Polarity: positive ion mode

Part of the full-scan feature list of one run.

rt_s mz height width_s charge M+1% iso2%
493 745.571 4.3e3 2 - - -
493 891.541 4.1e3 14 - - -
493 310.311 2.8e4 4 1 20 -
493 229.142 7.9e3 3 - - -
493 351.290 4.6e3 3 - - -
494 494.317 7.4e3 28 - - -
494 473.300 2.2e4 3 1 24 5
494 451.317 1.9e4 3 1 23 -
495 494.565 1.4e4 4 1 39 7
495 229.139 9.1e3 7 - - -
495 280.095 3.6e3 12 - - -
495 724.521 6.0e3 8 - - -
495 428.334 5.3e3 14 - - -
495 865.526 3.9e3 18 - - -
496 354.284 7.7e3 43 1 26 -
496 220.026 4.6e3 7 - - -
496 406.265 6.3e3 24 - - -
496 165.113 3.7e3 84 - - -
497 229.142 8.7e3 5 - - -
497 516.384 3.5e3 10 - - -
497 217.104 7.4e3 32 - - -
497 359.241 6.6e3 69 - - -
498 336.326 5.8e3 3 - - -
498 640.583 5.4e3 4 1 39 -
498 568.427 2.0e4 3 1 36 -
498 137.106 3.6e3 39 - - -
499 610.576 7.5e3 3 1 41 -
500 140.998 6.1e3 14 - - -
501 247.167 4.2e3 24 - - -
501 261.130 7.2e3 81 - - -
502 508.378 4.0e3 5 1 33 -
502 734.562 1.1e4 30 - - -
502 354.283 6.8e3 23 - - -
502 341.305 8.8e3 3 1 22 -
502 166.104 6.1e3 50 - - -
502 312.091 5.3e3 4 - - -
503 229.139 8.7e3 25 - - -
503 149.082 5.2e3 51 - - -
503 633.148 4.8e3 3 1 57 33
503 371.100 3.6e3 3 - - -
504 220.026 5.0e3 4 - - -
504 248.059 3.9e3 14 - - -
507 776.586 4.3e3 3 - - -
507 522.597 1.7e4 4 1 36 7
508 708.503 9.8e3 15 - - -
508 685.435 5.8e3 15 1 45 -
508 733.557 3.4e4 27 - - -
508 663.452 1.5e4 13 - - -
508 737.517 5.0e3 4 - - -
508 709.507 4.2e3 14 - - -
509 567.378 4.6e3 3 1 34 -
509 693.489 8.8e3 4 1 36 11
509 688.533 1.8e4 4 1 41 13
510 644.508 2.0e4 4 1 33 7
510 284.296 2.1e4 3 - - -
510 316.933 6.9e3 3 - - -
510 339.346 4.1e3 1 - - -
511 649.462 1.5e4 4 1 39 9
511 605.437 2.7e4 3 1 31 -
511 600.483 2.0e4 4 1 30 7
511 427.304 6.1e3 36 - - -
511 236.073 5.9e3 7 - - -
511 136.021 5.9e3 103 - - -
511 584.487 4.4e3 4 1 30 -
511 561.411 3.0e4 4 1 29 6
511 517.384 2.0e4 4 1 25 -
511 556.455 1.7e4 4 1 33 -
511 512.429 6.3e3 4 1 32 10
511 473.357 6.2e3 3 1 26 -
511 638.611 4.0e3 3 1 49 15
512 638.603 3.9e3 5 - - -
512 540.461 3.6e3 4 - - -
512 730.541 3.7e3 3 - - -
512 766.571 4.0e3 13 - - -
513 248.055 3.9e3 4 - - -
515 248.059 4.2e3 3 - - -
515 149.023 9.5e3 3 - - -
515 413.474 8.8e3 2 - - -
515 220.023 4.9e3 2 - - -
515 429.236 4.1e3 4 - - -
516 236.070 5.1e3 8 - - -
517 229.142 7.6e3 3 - - -
519 708.506 3.8e3 3 - - -
520 248.055 4.4e3 7 - - -
520 234.040 2.0e4 152 1 13 -
520 220.026 5.5e3 17 - - -
520 459.302 5.7e3 3 1 32 -
520 248.059 4.6e3 3 - - -
521 550.628 9.2e3 5 1 41 10
521 149.083 4.6e3 8 - - -
522 236.073 4.6e3 10 1 18 -
523 248.059 4.7e3 2 - - -
526 321.317 3.9e3 3 1 26 -
529 248.055 3.8e3 6 - - -
530 220.023 4.9e3 2 - - -
530 312.325 8.8e3 4 1 21 -
532 220.026 5.2e3 3 - - -
535 248.059 3.8e3 6 - - -
535 520.508 6.0e3 9 1 39 -
535 166.099 4.5e3 3 - - -
537 220.026 4.7e3 3 - - -
537 220.023 4.7e3 3 - - -
540 280.095 8.3e3 2 - - -
540 77.038 8.0e3 3 - - -
540 141.000 7.3e3 2 - - -
540 122.095 3.8e3 2 - - -
540 382.315 3.7e3 2 - - -
541 220.026 5.1e3 8 - - -
541 149.931 1.6e4 77 - - -
541 786.596 9.2e3 35 - - -
541 229.139 5.5e3 4 - - -
541 166.102 4.5e3 10 - - -
542 783.566 4.7e3 34 - - -
548 220.023 4.8e3 5 - - -
549 229.139 5.3e3 8 - - -
551 166.101 4.3e3 2 - - -
556 236.070 3.6e3 8 - - -
557 147.931 1.7e4 80 - - -
557 220.023 4.8e3 9 - - -
558 279.092 5.8e3 18 1 22 -
559 229.142 5.6e3 3 - - -
560 236.073 3.8e3 7 1 14 -
561 229.139 6.0e3 9 - - -
563 220.026 5.3e3 4 - - -
564 359.240 3.7e3 17 - - -
565 279.096 7.4e3 2 - - -
567 430.373 4.9e3 4 - - -
568 429.374 1.5e4 3 1 28 5
570 209.202 2.4e4 2 - - -
570 338.344 1.7e4 2 1 22 -
570 393.208 9.3e3 3 - - -
570 316.930 7.7e3 3 - - -
570 167.993 7.7e3 2 - - -
570 280.095 6.7e3 2 - - -
570 179.063 4.0e3 2 - - -
571 136.021 5.2e3 66 - - -
571 248.055 3.7e3 6 - - -
571 229.139 8.5e3 13 - - -
571 220.026 5.2e3 10 - - -
572 261.130 7.9e3 26 - - -
572 279.092 7.7e3 28 - - -
573 553.390 3.4e4 3 1 30 8
573 531.407 1.4e4 3 - - -
581 220.026 5.5e3 9 - - -
581 236.070 4.9e3 18 - - -
584 229.139 7.3e3 3 - - -
584 166.104 6.4e3 38 - - -
585 429.374 3.9e3 6 - - -
588 229.142 7.6e3 5 - - -
592 236.073 4.8e3 4 1 15 -
593 109.075 5.9e3 147 - - -
594 220.026 5.5e3 7 - - -
595 236.070 5.0e3 5 - - -
595 738.547 4.5e3 6 1 36 -
597 229.142 9.2e3 4 - - -
597 220.023 5.0e3 2 - - -
598 137.107 4.2e3 113 - - -
598 220.026 5.2e3 3 - - -
600 284.298 2.9e4 2 - - -
600 209.202 2.8e4 1 - - -
600 338.343 1.5e4 1 - - -
600 310.311 1.1e4 1 - - -
600 140.999 9.0e3 2 - - -
600 316.930 8.7e3 2 - - -
600 167.993 7.3e3 2 - - -
600 393.214 7.1e3 3 - - -
600 375.210 5.3e3 3 - - -
600 100.111 5.2e3 6 - - -
600 212.072 4.6e3 2 - - -
601 759.570 3.9e3 6 - - -
601 125.084 2.3e4 146 - - -
601 229.139 9.2e3 28 - - -
601 149.082 4.9e3 108 - - -
601 359.241 4.8e3 37 1 22 -
601 248.055 3.6e3 16 1 21 -
602 165.112 3.5e3 46 - - -
602 261.130 1.0e4 25 - - -
603 166.105 7.1e3 39 - - -
606 722.550 3.6e3 6 - - -
607 488.356 5.1e3 39 - - -
609 558.484 1.3e4 4 1 37 -
609 518.492 1.0e4 5 1 31 9
609 359.240 5.3e3 17 - - -
609 492.477 4.1e3 6 1 34 10
613 162.102 3.6e3 174 - - -
614 123.091 1.4e4 145 - - -
614 494.316 3.8e3 50 - - -
617 236.070 5.5e3 6 - - -
622 229.142 8.0e3 8 - - -
624 229.139 7.6e3 8 - - -
624 236.073 5.9e3 4 - - -
626 229.142 8.2e3 3 - - -
627 359.238 4.8e3 7 1 21 -
630 312.328 1.2e4 2 - - -
630 141.000 9.8e3 2 - - -
630 167.991 5.1e3 2 - - -
630 318.929 4.8e3 2 - - -
630 393.220 3.6e3 1 - - -
631 111.091 1.3e4 14 - - -
631 138.102 9.0e3 83 - - -
631 150.102 6.5e3 16 - - -
631 794.582 3.6e3 3 - - -
632 97.075 7.7e3 5 - - -
632 724.574 4.4e3 2 - - -
633 724.567 4.0e3 5 - - -
634 102.127 2.8e4 6 - - -
634 185.114 8.9e3 4 - - -
634 229.139 1.1e4 3 - - -
635 149.930 1.3e4 2 - - -
635 326.875 6.2e3 3 - - -
635 338.340 3.9e3 6 - - -
635 118.122 2.9e4 6 - - -
635 106.059 2.8e4 1 - - -
635 669.418 2.7e4 2 1 31 -
635 158.963 2.7e4 3 - - -
635 361.235 2.0e4 3 - - -
635 359.239 1.5e4 3 - - -
635 121.966 1.5e4 2 - - -
635 236.070 1.5e4 3 - - -
635 145.263 1.4e4 1 - - -
635 713.442 1.2e4 2 - - -
635 301.075 6.9e3 3 - - -
635 218.148 6.9e3 3 - - -
635 123.963 6.9e3 2 - - -
635 425.214 5.7e3 2 1 25 -
635 447.903 4.8e3 2 - - -
635 177.114 4.0e3 7 - - -
635 62.930 3.9e3 1 - - -
635 165.113 3.0e4 1 - - -
635 261.130 2.6e4 4 - - -
635 217.104 1.5e4 3 - - -
635 148.086 1.1e4 3 - - -
635 576.411 8.0e3 3 - - -
635 110.071 7.3e3 146 - - -
635 189.113 6.8e3 5 - - -
635 207.123 5.4e3 1 - - -
635 463.218 5.0e3 2 - - -
635 162.101 4.9e3 3 - - -
635 190.106 3.9e3 3 - - -
636 854.567 3.4e4 2 1 30 28
636 808.868 3.2e4 1 - - -
636 305.157 3.0e4 2 - - -
636 783.072 2.7e4 1 - - -
636 666.482 1.9e4 2 - - -
636 437.233 1.6e4 2 - - -
636 901.570 1.0e4 1 - - -
636 795.579 3.0e4 1 - - -
636 721.474 2.3e4 2 - - -
636 816.582 1.8e4 2 - - -
636 738.531 1.0e4 3 - - -
636 858.592 1.0e4 2 - - -
636 922.559 7.2e3 1 - - -
636 751.050 3.3e4 1 1 41 -
636 830.561 3.3e4 3 1 26 -
636 836.612 2.9e4 2 1 36 -
636 198.940 2.9e4 2 - - -
636 750.042 2.2e4 1 - - -
636 385.902 2.1e4 2 - - -
636 494.809 2.1e4 2 - - -
636 777.546 2.1e4 1 2 79 -
636 870.548 2.1e4 1 1 36 -
636 793.563 2.1e4 2 - - -
636 764.055 2.0e4 2 1 55 -
636 728.523 1.8e4 3 - - -
636 405.787 1.7e4 2 2 49 -
636 791.047 1.5e4 1 - - -
636 772.060 1.4e4 1 - - -
636 240.965 1.2e4 1 - - -
636 818.595 1.2e4 3 - - -
636 868.533 1.2e4 1 - - -
636 785.070 1.1e4 1 - - -
636 786.067 1.1e4 2 - - -
636 346.257 1.0e4 2 - - -
636 894.538 8.9e3 2 - - -
636 800.519 8.4e3 2 - - -
636 416.792 7.1e3 2 - - -
636 860.617 6.3e3 2 - - -
636 450.734 6.1e3 3 - - -
636 321.212 3.4e4 2 1 20 -
636 424.779 3.3e4 2 2 46 -
636 392.771 3.2e4 2 - - -
636 700.528 3.1e4 2 1 41 -
636 763.608 3.0e4 2 - - -
636 716.516 3.0e4 2 - - -
636 410.763 2.9e4 2 2 47 -
636 362.238 2.7e4 3 - - -
636 601.519 2.7e4 3 1 40 -
636 522.390 2.4e4 2 1 24 -
636 380.269 2.3e4 2 2 39 -
636 404.787 2.3e4 2 2 52 -
636 835.600 2.3e4 3 - - -
636 689.558 2.3e4 2 1 57 -
636 627.535 2.2e4 3 1 33 -
636 426.319 2.1e4 2 2 45 -
636 381.741 2.0e4 2 2 50 -
636 721.581 2.0e4 2 - - -
636 386.762 1.9e4 2 - - -
636 753.543 1.8e4 2 - - -
636 477.754 1.8e4 2 - - -
636 797.626 1.8e4 2 - - -
636 776.551 1.8e4 2 - - -
636 391.271 1.6e4 2 - - -
636 414.282 1.6e4 2 - - -
636 425.783 1.5e4 2 - - -
636 707.539 1.5e4 2 - - -
636 394.749 1.5e4 3 2 62 -
636 806.087 1.5e4 1 - - -
636 476.310 1.5e4 3 - - -
636 339.220 1.5e4 2 - - -
636 395.760 1.4e4 1 - - -
636 838.623 1.3e4 3 - - -
636 331.844 1.3e4 2 - - -
636 383.790 1.3e4 2 - - -
636 730.584 1.2e4 2 1 68 -
636 336.219 1.2e4 2 - - -
636 717.582 1.2e4 2 - - -
636 360.220 1.1e4 2 - - -
636 490.813 1.1e4 2 - - -
636 476.747 1.0e4 2 - - -
636 800.628 1.0e4 2 - - -
636 692.559 9.4e3 2 - - -
636 455.751 9.4e3 1 - - -
636 736.587 9.3e3 2 - - -
636 594.487 9.0e3 2 - - -
636 599.497 8.4e3 3 - - -
636 360.845 8.2e3 2 - - -
636 674.512 8.2e3 2 - - -
636 421.222 8.1e3 3 - - -
636 758.044 7.8e3 2 - - -
636 846.499 7.6e3 1 - - -
636 423.770 7.5e3 2 - - -
636 788.042 7.2e3 2 - - -
636 264.268 6.6e3 2 - - -
636 370.750 6.1e3 2 - - -
636 583.510 5.6e3 2 - - -
636 831.700 5.5e3 2 - - -
636 526.292 5.4e3 2 - - -
636 404.288 4.9e3 2 - - -
636 544.339 4.2e3 1 - - -
637 575.504 2.7e4 3 1 39 -
637 343.284 2.5e4 2 2 47 -
637 577.516 2.1e4 3 1 36 -
637 605.550 1.9e4 3 1 45 -
637 548.407 1.9e4 2 - - -
637 364.258 1.7e4 2 - - -
637 472.732 1.5e4 2 2 55 -
637 248.900 1.4e4 2 - - -
637 471.722 1.3e4 3 - - -
637 377.737 1.2e4 3 - - -
637 604.533 1.2e4 2 - - -
637 369.741 1.1e4 2 2 63 -
637 299.889 9.2e3 4 - - -
637 408.772 8.8e3 2 - - -
637 485.742 7.8e3 2 - - -
637 373.269 7.5e3 2 - - -
637 625.515 7.3e3 3 - - -
637 464.348 6.7e3 2 - - -
637 223.990 6.0e3 5 - - -
637 435.770 5.3e3 2 - - -
637 407.756 2.6e4 2 2 55 -
637 247.891 2.4e4 4 - - -
637 287.888 2.1e4 4 - - -
637 335.166 1.8e4 2 - - -
637 406.751 1.8e4 2 - - -
637 379.253 1.7e4 2 2 43 -
637 347.817 1.7e4 8 - - -
637 242.913 1.4e4 4 - - -
637 472.234 7.7e3 3 - - -
637 421.729 6.8e3 2 - - -
637 480.724 6.6e3 3 - - -
637 100.956 1.8e4 4 - - -
637 167.986 9.3e3 3 - - -
637 135.990 6.5e3 3 - - -
637 466.216 5.8e3 3 - - -
637 173.928 5.4e3 14 - - -
637 306.889 4.2e3 4 - - -
638 943.398 2.8e4 1 1 35 -
638 163.990 2.7e4 2 - - -
638 124.956 2.0e4 4 - - -
638 953.428 1.9e4 1 - - -
638 969.404 1.1e4 1 - - -
638 261.888 9.4e3 2 - - -
638 955.437 8.1e3 1 - - -
638 979.445 7.8e3 1 - - -
638 481.236 6.1e3 2 - - -
638 189.113 4.8e3 4 - - -
638 981.450 4.4e3 2 - - -
638 467.716 3.9e3 3 - - -
638 467.216 3.6e3 2 - - -
638 174.954 3.0e4 3 - - -
638 369.350 2.3e4 4 1 32 -
638 258.887 1.7e4 25 - - -
638 126.971 1.4e4 3 - - -
638 259.895 9.8e3 4 - - -
638 91.504 9.8e3 6 - - -
638 254.915 8.7e3 2 - - -
638 197.915 8.0e3 2 - - -
638 176.953 6.9e3 1 - - -
638 149.081 6.5e3 6 - - -
638 117.957 5.7e3 7 - - -
